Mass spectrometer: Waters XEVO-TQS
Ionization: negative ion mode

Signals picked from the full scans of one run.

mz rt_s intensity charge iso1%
421.176 800 2.9e6 - -
353.064 800 2.7e6 - -
253.005 800 2.2e6 - -
257.039 800 2.1e6 - -
499.015 800 2.1e6 - -
398.643 800 1.8e6 - -
269.138 802 3.4e6 - -
352.872 802 2.5e6 - -
292.953 802 2.1e6 - -
156.783 805 4.6e6 - -
155.246 805 2.3e6 - -
172.340 805 2.2e6 - -
338.917 807 3.0e6 - -
477.635 807 2.7e6 - -
324.769 807 2.6e6 - -
421.047 807 2.5e6 - -
353.000 807 2.4e6 - -
238.921 807 2.3e6 - -
268.882 807 1.7e6 - -
233.096 807 1.7e6 - -
297.050 810 2.8e6 - -
232.839 810 2.8e6 - -
176.694 810 2.6e6 - -
293.273 810 2.5e6 - -
284.502 810 2.4e6 - -
479.427 810 2.4e6 - -
266.897 810 1.7e6 - -
284.118 813 3.4e6 - -
236.489 813 2.9e6 - -
221.124 813 2.1e6 - -
237.257 815 2.6e6 - -
253.261 815 2.3e6 - -
256.911 815 2.3e6 - -
253.133 815 2.2e6 - -
284.566 815 2.1e6 - -
193.083 815 1.9e6 - -
399.091 815 1.8e6 - -
325.409 818 2.4e6 - -
117.281 818 2.2e6 - -
298.522 818 2.1e6 - -
311.326 818 2.1e6 - -
265.297 818 2.0e6 - -
498.503 818 1.9e6 - -
352.808 818 1.3e6 - -
147.115 821 3.1e6 - -
420.983 823 3.2e6 - -
398.771 823 2.8e6 - -
176.886 823 2.7e6 - -
339.173 823 2.5e6 - -
311.133 823 2.1e6 - -
311.390 823 1.9e6 - -
338.725 826 2.4e6 - -
197.244 826 2.3e6 - -
339.365 826 2.2e6 - -
479.491 826 2.1e6 - -
180.279 826 2.0e6 - -
293.017 826 1.7e6 - -
116.640 829 3.5e6 - -
339.109 829 2.5e6 - -
256.334 831 3.7e6 - -
293.209 831 1.6e6 - -
256.655 834 3.0e6 - -
498.311 834 2.3e6 - -
177.014 834 2.2e6 - -
198.973 834 2.2e6 - -
232.967 834 1.6e6 - -
232.903 834 1.4e6 - -
293.081 836 2.8e6 - -
325.281 836 2.1e6 - -
158.703 836 2.1e6 - -
223.044 836 1.8e6 - -
136.104 839 3.2e6 - -
498.375 839 2.4e6 - -
76.753 839 2.0e6 - -
325.409 839 2.0e6 - -
374.893 839 2.0e6 - -
374.573 839 1.7e6 - -
203.006 842 3.4e6 - -
498.439 842 3.2e6 - -
232.711 842 2.7e6 - -
202.878 842 2.3e6 - -
265.233 842 2.2e6 - -
154.478 842 2.0e6 - -
252.813 844 2.5e6 - -
311.198 844 2.3e6 - -
197.116 844 1.9e6 - -
176.822 847 3.4e6 - -
252.941 847 2.9e6 - -
220.932 847 2.3e6 - -
217.539 847 2.0e6 - -
201.790 850 2.0e6 - -
399.155 852 2.6e6 - -
179.575 852 2.6e6 - -
338.661 852 2.5e6 - -
192.891 852 2.4e6 - -
202.110 852 2.4e6 - -
632.220 852 2.0e6 - -
399.091 852 1.9e6 - -
381.039 852 1.8e6 - -
76.817 855 3.0e6 - -
375.021 855 2.7e6 - -
420.855 855 2.1e6 - -
156.719 855 2.0e6 - -
278.805 855 1.7e6 - -
284.374 858 3.0e6 - -
135.719 858 2.4e6 - -
202.238 858 2.3e6 - -
449.597 858 2.3e6 - -
284.502 858 2.2e6 - -
374.637 858 1.9e6 - -
479.427 860 3.1e6 - -
77.073 860 2.1e6 - -
217.603 860 2.0e6 - -
314.847 860 1.7e6 - -
237.193 863 3.9e6 - -
498.503 863 3.0e6 - -
632.476 863 2.8e6 - -
196.540 863 2.6e6 - -
175.285 863 1.9e6 - -
310.749 863 1.9e6 - -
296.986 865 2.9e6 - -
324.833 865 2.7e6 - -
265.041 865 2.7e6 - -
499.079 865 2.6e6 - -
220.100 865 2.4e6 - -
325.089 865 2.2e6 - -
76.881 865 2.2e6 - -
265.105 868 2.3e6 - -
155.182 868 2.2e6 - -
311.005 868 2.2e6 - -
311.133 868 2.1e6 - -
135.527 871 2.5e6 - -
299.354 871 2.0e6 - -
221.060 871 2.0e6 - -
310.877 871 2.0e6 - -
314.910 871 1.6e6 - -
420.983 873 2.3e6 - -
498.247 873 2.2e6 - -
264.785 873 2.2e6 - -
338.917 876 2.3e6 - -
632.540 876 2.0e6 - -
156.527 876 1.8e6 - -
117.281 879 2.0e6 - -
218.307 881 2.7e6 - -
155.246 881 1.8e6 - -
253.197 884 3.3e6 - -
380.783 884 2.7e6 - -
170.868 884 1.5e6 - -
217.731 886 2.1e6 - -
